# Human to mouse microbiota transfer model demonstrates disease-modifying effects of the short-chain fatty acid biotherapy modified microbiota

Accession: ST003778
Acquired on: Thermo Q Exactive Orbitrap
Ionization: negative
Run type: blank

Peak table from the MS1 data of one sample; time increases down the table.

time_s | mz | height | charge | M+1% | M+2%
927 | 304.859 | 1.0e5 | - | - | -
927 | 438.807 | 5.0e4 | - | - | -
927 | 380.846 | 5.0e4 | - | - | -
927 | 491.787 | 4.7e4 | - | - | -
927 | 94.987 | 3.6e4 | - | - | -
927 | 538.779 | 3.4e4 | - | - | -
927 | 94.970 | 3.3e4 | - | - | -
927 | 427.808 | 4.4e4 | - | - | -
927 | 474.801 | 3.6e4 | - | - | -
928 | 357.841 | 9.5e4 | - | - | -
928 | 147.030 | 7.2e4 | - | - | -
928 | 594.742 | 4.3e4 | - | - | -
928 | 522.773 | 3.4e4 | - | - | -
928 | 263.887 | 3.3e4 | - | - | -
929 | 463.806 | 5.4e4 | - | - | -
929 | 413.832 | 4.2e4 | - | - | -
929 | 513.779 | 4.1e4 | - | - | -
929 | 563.753 | 3.8e4 | - | - | -
930 | 346.846 | 8.9e4 | - | - | -
930 | 377.837 | 7.2e4 | - | - | -
930 | 638.726 | 6.5e4 | - | - | -
930 | 452.812 | 5.6e4 | - | - | -
930 | 421.818 | 5.5e4 | - | - | -
930 | 572.751 | 5.0e4 | - | - | -
930 | 354.833 | 4.7e4 | - | - | -
930 | 411.823 | 4.0e4 | - | - | -
930 | 313.861 | 4.0e4 | - | - | -
930 | 541.758 | 3.8e4 | - | - | -
931 | 616.737 | 5.3e4 | - | - | -
931 | 521.766 | 4.3e4 | - | - | -
931 | 358.838 | 3.4e4 | - | - | -
932 | 432.815 | 1.1e5 | - | - | -
932 | 368.838 | 6.9e4 | - | - | -
932 | 488.778 | 6.0e4 | - | - | -
932 | 429.805 | 4.9e4 | - | - | -
932 | 449.801 | 4.1e4 | - | - | -
932 | 554.753 | 3.9e4 | - | - | -
932 | 552.759 | 3.5e4 | - | - | -
933 | 446.794 | 6.3e4 | - | - | -
933 | 524.775 | 5.1e4 | - | - | -
933 | 435.799 | 4.6e4 | - | - | -
933 | 460.799 | 4.1e4 | - | - | -
934 | 415.805 | 4.5e4 | - | - | -
935 | 444.799 | 7.0e4 | - | - | -
935 | 574.749 | 4.6e4 | 1 | 52 | -
935 | 396.820 | 3.5e4 | - | - | -
936 | 468.785 | 7.7e4 | - | - | -
936 | 365.828 | 7.3e4 | - | - | -
936 | 510.772 | 6.5e4 | - | - | -
936 | 324.855 | 5.7e4 | - | - | -
936 | 479.780 | 5.5e4 | - | - | -
936 | 457.790 | 5.2e4 | - | - | -
936 | 224.908 | 3.5e4 | - | - | -
936 | 439.805 | 3.4e4 | - | - | -
937 | 418.811 | 8.5e4 | - | - | -
937 | 322.871 | 6.6e4 | - | - | -
937 | 591.727 | 3.7e4 | - | - | -
938 | 385.825 | 8.2e4 | - | - | -
938 | 632.711 | 5.7e4 | - | - | -
938 | 471.792 | 5.4e4 | - | - | -
938 | 585.743 | 3.7e4 | - | - | -
938 | 480.784 | 3.5e4 | - | - | -
939 | 532.763 | 1.2e5 | 1 | 26 | -
939 | 654.700 | 6.8e4 | - | - | -
940 | 466.789 | 1.2e5 | - | - | -
940 | 206.911 | 5.8e4 | - | - | -
940 | 407.815 | 5.1e4 | - | - | -
940 | 588.724 | 5.0e4 | - | - | -
940 | 476.773 | 4.5e4 | - | - | -
941 | 428.795 | 4.7e4 | - | - | -
941 | 529.755 | 4.6e4 | - | - | -
941 | 378.828 | 4.0e4 | - | - | -
941 | 560.744 | 3.7e4 | - | - | -
943 | 178.934 | 7.2e4 | - | - | -
943 | 490.775 | 4.6e4 | - | - | -
943 | 465.777 | 3.3e4 | - | - | -
944 | 487.767 | 4.6e4 | - | - | -
944 | 540.750 | 4.2e4 | - | - | -
944 | 504.755 | 3.6e4 | - | - | -
945 | 548.737 | 1.1e5 | - | - | -
945 | 374.830 | 4.9e4 | - | - | -
946 | 288.897 | 6.0e4 | - | - | -
946 | 504.750 | 5.1e4 | - | - | -
946 | 415.803 | 4.7e4 | - | - | -
946 | 423.791 | 4.1e4 | - | - | -
946 | 455.779 | 3.8e4 | - | - | -
946 | 770.626 | 3.5e4 | - | - | -
946 | 94.974 | 3.3e4 | - | - | -
947 | 362.822 | 6.7e4 | - | - | -
947 | 394.808 | 4.2e4 | - | - | -
947 | 328.850 | 4.0e4 | - | - | -
947 | 610.744 | 3.9e4 | - | - | -
947 | 550.734 | 3.7e4 | - | - | -
948 | 526.747 | 8.0e4 | - | - | -
948 | 648.686 | 7.2e4 | - | - | -
948 | 393.811 | 4.4e4 | - | - | -
948 | 321.847 | 4.1e4 | - | - | -
949 | 419.811 | 3.4e4 | - | - | -
949 | 462.770 | 5.1e4 | - | - | -
949 | 437.793 | 4.5e4 | - | - | -
